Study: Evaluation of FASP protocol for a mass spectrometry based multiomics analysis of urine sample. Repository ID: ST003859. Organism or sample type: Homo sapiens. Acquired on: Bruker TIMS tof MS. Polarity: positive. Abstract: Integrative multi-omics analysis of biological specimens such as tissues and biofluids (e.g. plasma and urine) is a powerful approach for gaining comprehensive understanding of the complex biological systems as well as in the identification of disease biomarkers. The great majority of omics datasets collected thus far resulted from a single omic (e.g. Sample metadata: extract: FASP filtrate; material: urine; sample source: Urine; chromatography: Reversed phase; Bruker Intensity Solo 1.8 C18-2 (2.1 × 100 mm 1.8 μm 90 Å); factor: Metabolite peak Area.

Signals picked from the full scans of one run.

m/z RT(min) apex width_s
299.193 10.22 3.7e3 10
303.080 10.22 2.4e3 8
393.219 10.22 2.2e3 5
453.203 10.22 2.1e3 12
235.130 10.22 1.8e3 7
368.275 10.23 2.5e3 4
139.146 10.23 2.4e3 9
293.132 10.24 5.1e3 7
334.290 10.24 4.5e3 5
317.243 10.24 1.7e3 10
321.174 10.25 4.4e3 8
465.242 10.25 3.0e3 9
344.275 10.26 3.1e3 5
253.140 10.26 1.8e3 9
367.131 10.27 7.5e3 10
242.245 10.27 3.5e3 4
290.746 10.27 2.4e3 4
327.139 10.27 2.2e3 3
61.039 10.28 5.6e3 10
57.069 10.28 3.1e3 10
373.269 10.29 2.0e3 8
83.084 10.30 4.0e3 8
353.188 10.30 2.9e3 16
199.019 10.30 2.8e3 9
371.142 10.30 2.8e3 8
315.176 10.30 2.6e3 9
159.027 10.30 2.5e3 8
299.233 10.30 2.1e3 10
177.037 10.31 4.8e3 9
511.283 10.31 1.7e3 5
295.148 10.32 3.8e3 9
379.206 10.32 2.3e3 9
490.200 10.32 2.1e3 3
577.218 10.32 2.0e3 8
340.111 10.33 5.3e3 8
318.129 10.33 4.8e3 8
289.212 10.33 4.0e3 9
514.257 10.33 1.8e3 10
197.078 10.35 2.0e3 9
409.216 10.35 1.8e3 10
485.229 10.36 4.5e3 10
476.185 10.36 2.7e3 9
81.069 10.37 2.5e3 5
357.274 10.38 4.9e3 5
519.213 10.38 4.0e3 9
165.089 10.38 3.3e3 9
226.177 10.38 2.5e3 8
320.185 10.39 2.7e3 4
321.202 10.39 2.5e3 9
453.167 10.40 8.3e3 11
200.234 10.40 1.9e3 5
288.286 10.41 3.8e3 5
301.248 10.42 2.9e3 10
266.169 10.43 4.8e3 8
283.238 10.43 3.2e3 10
324.246 10.43 2.2e3 6
251.197 10.43 1.9e3 9
288.249 10.44 4.8e3 6
427.226 10.44 3.0e3 3
439.188 10.44 2.3e3 18
275.233 10.44 2.1e3 10
445.237 10.44 2.0e3 3
271.202 10.45 4.3e3 5
487.223 10.45 3.7e3 4
626.344 10.45 3.5e3 5
260.255 10.46 4.5e3 6
491.254 10.46 2.5e3 10
253.192 10.46 2.5e3 10
267.119 10.46 2.2e3 13
482.268 10.46 1.8e3 4
413.174 10.50 2.4e3 11
477.278 10.51 4.8e3 10
573.330 10.51 4.4e3 10
343.195 10.51 3.1e3 8
433.252 10.51 2.5e3 10
355.204 10.51 2.4e3 9
321.212 10.51 2.0e3 6
319.185 10.51 1.9e3 3
451.262 10.52 3.0e3 10
258.275 10.52 1.9e3 6
495.216 10.52 1.9e3 5
369.147 10.53 3.1e3 11
323.179 10.54 2.0e3 10
626.344 10.55 3.2e3 4
272.255 10.57 3.7e3 6
164.035 10.57 1.9e3 9
213.145 10.57 1.8e3 13
386.194 10.58 6.0e3 6
288.286 10.58 2.5e3 5
485.229 10.58 1.7e3 8
368.183 10.59 6.9e3 6
224.125 10.59 3.0e3 9
344.184 10.60 2.5e3 5
436.188 10.60 1.9e3 5
414.206 10.62 6.4e3 10
238.177 10.63 2.7e3 10
376.206 10.63 2.1e3 8
476.185 10.64 3.2e3 9
405.258 10.64 2.6e3 8
253.137 10.64 4.2e3 10
299.106 10.64 2.3e3 9
213.020 10.64 2.2e3 10
214.013 10.64 2.1e3 10
441.203 10.66 2.6e3 11
230.245 10.68 3.1e3 5
299.193 10.68 2.9e3 9
321.173 10.70 2.3e3 9
194.006 10.71 5.2e3 9
415.209 10.71 2.0e3 5
167.991 10.72 7.3e3 10
485.287 10.72 7.0e3 10
268.260 10.72 2.4e3 8
199.145 10.73 2.9e3 5
758.480 10.73 2.1e3 4
933.395 10.74 4.7e3 10
735.384 10.74 3.6e3 5
270.138 10.74 3.3e3 11
153.052 10.74 2.8e3 8
445.164 10.75 4.2e3 6
304.280 10.75 2.0e3 5
62.059 10.75 2.0e3 3
911.302 10.76 2.8e3 5
462.190 10.77 4.3e3 10
369.147 10.77 3.7e3 6
483.119 10.77 2.1e3 6
332.275 10.78 2.2e3 5
275.121 10.81 1.8e3 9
505.211 10.82 2.0e3 4
467.257 10.83 6.9e3 10
215.177 10.83 6.0e3 4
311.142 10.83 2.9e3 8
757.477 10.84 6.6e3 5
61.039 10.86 3.9e3 20
433.243 10.87 4.0e3 13
898.490 10.87 2.8e3 5
835.396 10.87 2.1e3 5
740.470 10.87 4.7e3 6
335.189 10.91 2.2e3 11
413.172 10.93 4.9e3 11
409.143 10.97 7.1e3 8
897.486 10.97 5.0e3 3
950.533 10.97 4.0e3 4
993.539 10.97 3.9e3 4
427.154 10.99 9.5e3 6
313.208 11.00 4.5e3 10
269.186 11.01 3.0e3 10
475.263 11.11 2.2e3 6
299.233 11.12 7.7e3 3
317.243 11.12 5.0e3 5
297.180 11.12 1.7e3 5
533.264 11.13 3.5e3 10
325.158 11.19 2.8e3 6
244.224 11.19 1.7e3 8
299.196 11.21 3.2e3 5
513.260 11.22 2.8e3 11
285.254 11.23 3.0e3 6
443.219 11.26 2.1e3 5
414.295 11.31 5.0e3 10
437.209 11.31 3.1e3 12
432.305 11.32 6.0e3 9
279.228 11.32 1.9e3 3
472.297 11.32 1.7e3 8
515.218 11.32 2.1e3 3
517.234 11.48 2.4e3 5
319.222 11.49 8.0e3 4
513.260 11.54 1.7e3 10
304.295 11.66 8.0e3 6
489.240 11.69 1.9e3 6
302.265 11.70 5.0e3 7
207.029 11.71 2.4e3 10
412.315 11.75 2.2e3 5
437.208 11.77 8.4e3 5
203.177 11.78 4.4e3 5
397.216 11.78 2.1e3 11
223.060 11.79 2.3e3 10
269.186 11.79 1.9e3 12
255.207 11.80 2.4e3 4
273.217 11.81 2.3e3 6
374.358 11.82 2.2e3 6
430.290 12.16 1.7e3 11
795.324 12.27 2.8e3 8
105.068 12.27 2.3e3 10
811.297 12.27 1.9e3 4
463.226 12.27 1.8e3 6
597.356 12.30 1.7e3 8
368.111 12.41 1.8e3 24
277.176 12.45 4.0e3 10
317.168 12.45 3.1e3 10
463.226 12.45 1.9e3 6
161.094 12.46 2.6e3 10
387.230 12.49 4.7e3 10
297.163 12.52 1.8e3 9
558.377 12.53 2.3e3 9
419.235 12.53 1.8e3 10
563.332 12.54 3.3e3 8
470.326 12.54 2.7e3 10
519.306 12.56 5.0e3 9
514.351 12.56 3.2e3 9
475.281 12.58 6.9e3 10
251.124 12.58 6.1e3 10
431.255 12.59 7.3e3 10
291.116 12.59 3.6e3 10
332.326 12.61 2.7e3 7
270.312 12.65 2.2e3 9
245.075 12.68 3.3e3 10
227.101 12.91 4.0e3 11
311.181 12.93 2.0e3 10
435.193 12.97 3.4e3 6
331.220 12.97 3.1e3 271
375.209 13.00 3.2e3 11
376.077 13.06 4.2e3 18
296.121 13.11 3.1e3 17
398.059 13.13 1.9e3 19
355.099 13.15 3.3e3 18
441.315 13.15 2.9e3 177
454.164 13.18 1.7e3 10
437.187 13.26 9.8e3 10
453.161 13.26 5.7e3 9
415.205 13.27 2.8e3 11
310.231 13.40 2.8e3 10
239.158 13.42 2.2e3 10
221.148 13.52 2.5e3 10
219.171 13.66 2.1e3 11
524.267 13.68 1.8e3 6
361.268 13.69 2.2e3 5
393.234 13.74 3.2e3 135
485.340 13.75 2.2e3 98
397.289 13.97 1.8e3 146
337.070 14.10 2.0e3 10
275.158 14.27 1.8e3 10
355.099 14.35 3.2e3 15
320.252 14.36 2.6e3 12
376.077 14.37 4.8e3 20
398.059 14.41 2.3e3 18
816.689 14.41 1.9e3 14
200.198 14.45 6.8e3 10
496.333 14.49 2.0e3 14
296.121 14.49 2.0e3 23
478.323 14.60 2.8e3 155
480.302 14.68 5.0e3 6
339.284 14.68 2.1e3 9
399.341 14.77 1.8e3 63
289.150 14.78 5.4e3 8
445.050 14.79 2.0e3 19
405.058 14.79 1.9e3 22
299.157 14.80 3.3e3 11
467.032 14.83 3.8e3 23
385.829 14.86 2.0e3 46
318.236 14.94 2.1e3 9
398.335 15.02 6.0e3 201
204.135 15.10 4.7e3 5
235.166 15.18 3.1e3 11
413.131 15.20 3.7e3 27
300.161 15.21 5.7e3 11
61.039 15.24 1.9e3 10
258.239 15.26 2.1e3 11
221.114 15.31 5.6e3 10
315.131 15.31 3.6e3 10
337.162 15.33 1.8e3 76
277.176 15.46 2.5e3 10
405.255 15.50 2.1e3 10
361.230 15.51 3.2e3 12
785.642 15.55 2.9e3 166
281.168 15.59 4.0e3 11
385.327 15.59 3.9e3 138
184.071 15.74 3.5e3 101
411.088 15.75 1.9e3 10
320.252 15.76 2.3e3 5
335.121 15.80 2.2e3 9
57.069 15.91 2.4e3 12
149.021 15.97 2.1e3 6
398.836 15.98 3.4e3 101
789.665 16.01 1.8e3 146
814.676 16.05 8.2e3 222
800.661 16.06 1.8e3 128
689.550 16.09 3.0e3 151
801.672 16.18 2.2e3 74
788.661 16.24 4.6e3 197
551.348 16.34 1.9e3 16
812.660 16.34 1.7e3 122
507.322 16.38 2.9e3 15
762.580 16.49 4.1e3 151
787.658 16.50 8.4e3 237
734.558 16.54 1.8e3 137
815.684 16.55 3.9e3 220
758.590 16.67 2.4e3 5
561.390 16.73 1.8e3 24
425.209 16.80 3.7e3 10
794.592 16.85 1.9e3 86
799.658 16.88 3.0e3 173
796.514 16.89 4.2e3 147
309.199 16.89 1.9e3 9
467.032 16.90 2.5e3 37
788.599 16.91 5.6e3 150
811.656 16.92 2.9e3 174
359.121 16.97 3.0e3 10
731.596 16.99 2.6e3 159
517.364 17.06 2.7e3 13
742.564 17.06 2.0e3 105
812.602 17.06 2.8e3 107
756.541 17.06 2.1e3 71
494.560 17.10 3.0e3 8
846.625 17.10 1.9e3 11
485.106 17.12 3.6e3 9
486.107 17.12 2.1e3 9
769.582 17.12 1.8e3 92
473.338 17.14 5.4e3 10
732.544 17.14 2.6e3 138
766.562 17.15 2.6e3 62
803.588 17.15 1.9e3 85
429.313 17.18 7.7e3 11
797.518 17.21 2.1e3 132
385.287 17.22 9.2e3 11
341.262 17.25 8.9e3 11
849.531 17.25 3.2e3 117
297.236 17.26 4.7e3 11
810.643 17.26 2.1e3 53
725.546 17.28 1.7e3 86
850.540 17.33 2.4e3 97
876.557 17.36 2.7e3 61
808.097 17.37 2.4e3 42
848.563 17.38 1.8e3 81
809.640 17.41 3.3e3 128
875.546 17.42 1.8e3 66
226.948 17.43 1.7e3 40
804.540 17.44 3.3e3 64
796.569 17.45 2.6e3 37
798.526 17.45 1.7e3 106
794.554 17.46 9.0e3 62
619.431 17.47 3.1e3 17
836.658 17.48 3.2e3 99
796.063 17.48 3.0e3 53
570.450 17.48 2.3e3 18
848.527 17.49 6.4e3 129
575.405 17.50 5.5e3 18
824.565 17.50 4.5e3 65
782.049 17.51 4.2e3 71
805.545 17.51 2.1e3 59
795.057 17.53 6.0e3 70
638.599 17.53 2.3e3 11
795.593 17.53 1.8e3 79
832.571 17.55 5.1e3 72
532.383 17.55 2.3e3 20
830.555 17.55 1.8e3 51
768.578 17.56 3.1e3 82
783.056 17.56 1.8e3 41
790.559 17.56 1.7e3 68
793.547 17.57 6.1e3 55
808.065 17.57 3.4e3 49
789.604 17.57 1.9e3 107
835.655 17.58 5.8e3 113
781.042 17.58 5.7e3 124
811.591 17.58 4.0e3 125
415.037 17.59 6.9e3 8
834.585 17.59 3.0e3 71
874.542 17.59 3.0e3 76
526.424 17.59 2.9e3 17
482.399 17.59 2.6e3 17
809.102 17.59 2.2e3 35
522.590 17.61 5.3e3 16
802.585 17.62 4.0e3 87
576.409 17.62 2.1e3 21
826.581 17.63 1.7e3 76
523.594 17.64 2.8e3 13
825.569 17.66 2.5e3 67
795.560 17.67 5.2e3 66
531.379 17.68 7.1e3 20
822.530 17.69 2.6e3 79
833.574 17.70 2.8e3 71
659.278 17.71 1.9e3 5
311.251 17.73 4.4e3 11
807.057 17.73 2.7e3 45
400.306 17.76 3.8e3 24
378.328 17.81 1.9e3 10
256.260 17.93 3.5e3 10
425.282 18.06 2.1e3 6
666.630 18.13 5.5e3 15
282.275 18.14 2.5e3 11
576.098 18.17 2.5e3 8
371.096 18.18 3.9e3 7
633.446 18.19 2.9e3 17
575.098 18.20 4.4e3 8
577.096 18.20 2.1e3 7
372.097 18.21 1.7e3 7
584.465 18.25 2.1e3 21
589.421 18.26 4.8e3 16
688.562 18.27 2.1e3 35
551.624 18.28 2.0e3 19
545.395 18.31 6.8e3 19
399.206 18.31 4.0e3 7
719.545 18.32 3.9e3 40
717.532 18.32 2.2e3 37
701.538 18.33 7.4e3 36
687.558 18.33 4.2e3 38
496.414 18.34 2.7e3 21
502.372 18.35 3.3e3 19
301.071 18.36 1.9e3 32
550.621 18.37 3.9e3 25
720.549 18.37 2.2e3 25
414.321 18.40 3.4e3 19
